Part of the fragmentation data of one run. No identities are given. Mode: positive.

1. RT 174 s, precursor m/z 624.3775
m/z (Th) | INTENSITY
----- | -----
622.029 | 1000
540.006 | 111
477.989 | 45
558.017 | 36
455.987 | 24
475.992 | 23
393.970 | 21
397.207 | 21
300.155 | 17
413.977 | 17
415.973 | 15
541.008 | 13
331.953 | 11

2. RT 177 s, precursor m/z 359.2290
m/z (Th) | INTENSITY
----- | -----
261.104 | 1000
318.161 | 638
155.116 | 91
219.056 | 87
247.086 | 73
262.106 | 65
200.137 | 65
316.149 | 62
221.071 | 55
141.102 | 52
233.070 | 39
205.045 | 37
205.080 | 34
319.168 | 30

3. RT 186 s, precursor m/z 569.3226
m/z (Th) | INTENSITY
----- | -----
229.093 | 1000
328.160 | 406
255.146 | 321
184.071 | 303
212.067 | 294
201.099 | 174
272.170 | 174
175.120 | 147
228.134 | 128
186.121 | 124
311.136 | 116
142.061 | 116
230.095 | 116
295.140 | 104
212.102 | 95
283.144 | 94
408.227 | 80
294.182 | 69

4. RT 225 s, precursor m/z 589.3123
m/z (Th) | INTENSITY
----- | -----
589.315 | 1000
586.309 | 247
586.804 | 243
587.306 | 95
305.155 | 45
587.812 | 40
558.011 | 40

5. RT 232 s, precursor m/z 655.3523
m/z (Th) | INTENSITY
----- | -----
655.353 | 1000
652.342 | 263
652.843 | 201
653.348 | 94
133.085 | 75
349.184 | 37
393.208 | 36
653.842 | 31
437.238 | 30

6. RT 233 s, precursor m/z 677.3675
m/z (Th) | INTENSITY
----- | -----
677.366 | 1000
674.358 | 358
674.859 | 234
675.358 | 144
675.859 | 58
229.153 | 37
437.239 | 37
120.077 | 33
89.059 | 33

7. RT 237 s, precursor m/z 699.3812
m/z (Th) | INTENSITY
----- | -----
699.378 | 1000
696.367 | 217
696.869 | 166
133.086 | 101
697.362 | 91
89.059 | 59
644.019 | 54

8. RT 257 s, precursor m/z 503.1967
m/z (Th) | INTENSITY
----- | -----
422.169 | 1000
422.671 | 579
279.039 | 380
263.058 | 279
399.168 | 263
261.027 | 262
272.065 | 235
219.018 | 234
423.173 | 233
363.059 | 185
503.197 | 161
237.028 | 141
435.210 | 133
191.039 | 127
127.037 | 120
381.071 | 115
477.216 | 115
200.042 | 108

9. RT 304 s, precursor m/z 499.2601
m/z (Th) | INTENSITY
----- | -----
499.259 | 1000
233.139 | 165
425.221 | 84
126.055 | 63
238.088 | 53
218.117 | 47
471.233 | 44
233.103 | 43
426.218 | 41

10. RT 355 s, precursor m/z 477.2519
m/z (Th) | INTENSITY
----- | -----
449.257 | 1000
431.245 | 389
450.262 | 243
413.236 | 217
467.268 | 129
432.251 | 101
395.228 | 72
414.234 | 71
451.261 | 69
468.270 | 39

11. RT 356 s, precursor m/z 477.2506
m/z (Th) | INTENSITY
----- | -----
449.258 | 1000
431.245 | 489
413.237 | 223
450.263 | 181
395.224 | 99
467.271 | 93
432.254 | 74
396.233 | 49
451.258 | 41

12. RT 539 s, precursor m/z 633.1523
m/z (Th) | INTENSITY
----- | -----
633.150 | 1000
357.069 | 132
184.892 | 81
223.062 | 55
284.821 | 46
356.080 | 46

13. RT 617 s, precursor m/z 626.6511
m/z (Th) | INTENSITY
----- | -----
623.032 | 1000
624.034 | 979
541.011 | 158
625.037 | 113
190.903 | 82
540.004 | 68
542.012 | 60
478.991 | 60
476.992 | 56
622.024 | 53
456.982 | 50
477.993 | 49
559.023 | 48
395.981 | 44
188.908 | 37
560.020 | 34
394.976 | 32
329.966 | 31

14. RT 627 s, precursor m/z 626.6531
m/z (Th) | INTENSITY
----- | -----
623.032 | 1000
624.034 | 765
541.010 | 123
190.902 | 119
625.041 | 75
559.023 | 73
478.992 | 65
622.032 | 59
540.010 | 55
542.010 | 55
477.990 | 49
560.026 | 49
477.004 | 44
457.988 | 35
290.926 | 32
415.975 | 32
456.993 | 32
414.985 | 31

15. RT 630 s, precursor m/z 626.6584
m/z (Th) | INTENSITY
----- | -----
623.034 | 1000
624.034 | 735
541.007 | 187
190.902 | 100
625.039 | 78
559.016 | 70
478.991 | 51
456.989 | 50
542.011 | 49
415.973 | 45
478.000 | 42
479.994 | 42
476.998 | 38
394.965 | 32
414.979 | 30
245.935 | 29
291.945 | 28
622.033 | 25

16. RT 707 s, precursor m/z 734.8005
m/z (Th) | INTENSITY
----- | -----
226.951 | 1000
158.962 | 253
90.977 | 103
294.937 | 74
362.928 | 54

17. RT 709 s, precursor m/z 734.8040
m/z (Th) | INTENSITY
----- | -----
226.951 | 1000
158.963 | 438
362.927 | 121
294.940 | 95
90.977 | 90
233.029 | 49
292.964 | 46

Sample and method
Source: Homo sapiens
MS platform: impact
Material: feces
Clinical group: Crohn's disease
Treatment: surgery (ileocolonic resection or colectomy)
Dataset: SEED Grants - IBD Fecal
